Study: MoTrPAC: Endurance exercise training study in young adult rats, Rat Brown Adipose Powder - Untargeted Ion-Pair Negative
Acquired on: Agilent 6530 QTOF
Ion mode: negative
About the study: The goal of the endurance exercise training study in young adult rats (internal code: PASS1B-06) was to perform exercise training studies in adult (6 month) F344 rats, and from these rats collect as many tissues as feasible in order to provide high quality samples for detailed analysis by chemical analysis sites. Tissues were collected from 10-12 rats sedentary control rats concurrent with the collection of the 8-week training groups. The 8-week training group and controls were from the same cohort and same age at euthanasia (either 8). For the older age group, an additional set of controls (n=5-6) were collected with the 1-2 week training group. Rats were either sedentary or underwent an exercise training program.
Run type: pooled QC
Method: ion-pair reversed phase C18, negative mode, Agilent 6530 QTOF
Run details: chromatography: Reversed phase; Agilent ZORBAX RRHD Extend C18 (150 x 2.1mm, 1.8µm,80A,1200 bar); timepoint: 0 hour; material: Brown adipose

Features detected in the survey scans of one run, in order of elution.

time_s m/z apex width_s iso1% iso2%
856 280.146 3.2e3 19 - -
856 1068.992 3.2e3 23 - -
856 1174.009 3.1e3 28 - -
856 1060.987 3.0e3 18 - -
856 1003.988 2.8e3 17 - -
856 960.991 2.4e3 23 - -
856 686.177 2.4e3 9 - -
856 468.264 2.4e3 28 - -
857 434.267 7.2e3 6 25 -
857 572.287 5.3e3 26 49 -
857 471.244 3.8e3 10 - -
857 1172.013 3.5e3 12 - -
857 1108.991 3.5e3 25 - -
857 1185.002 3.5e3 29 - -
857 1088.001 3.4e3 31 - -
857 1036.007 3.3e3 19 - -
857 1152.997 3.2e3 25 - -
857 1028.001 3.2e3 35 - -
857 1192.009 3.1e3 31 112 -
857 1050.989 3.1e3 21 - -
857 1149.004 3.1e3 15 107 -
857 1168.009 3.0e3 35 - -
857 994.990 2.8e3 30 - -
857 295.215 2.7e3 6 - -
857 1003.001 2.6e3 13 - -
857 938.991 2.5e3 14 - -
857 967.998 2.5e3 21 - -
857 516.230 2.4e3 8 - -
857 771.151 2.3e3 4 - -
857 941.996 2.2e3 28 - -
857 399.305 2.1e3 33 - -
858 1140.997 4.1e3 27 - -
858 1034.003 3.8e3 33 - -
858 456.288 3.7e3 6 - -
858 1084.006 3.4e3 42 - -
858 1158.997 3.4e3 28 - -
858 1023.997 3.2e3 39 88 97
858 1048.992 3.2e3 28 - -
858 1084.995 3.2e3 30 100 -
858 1196.015 3.2e3 38 - -
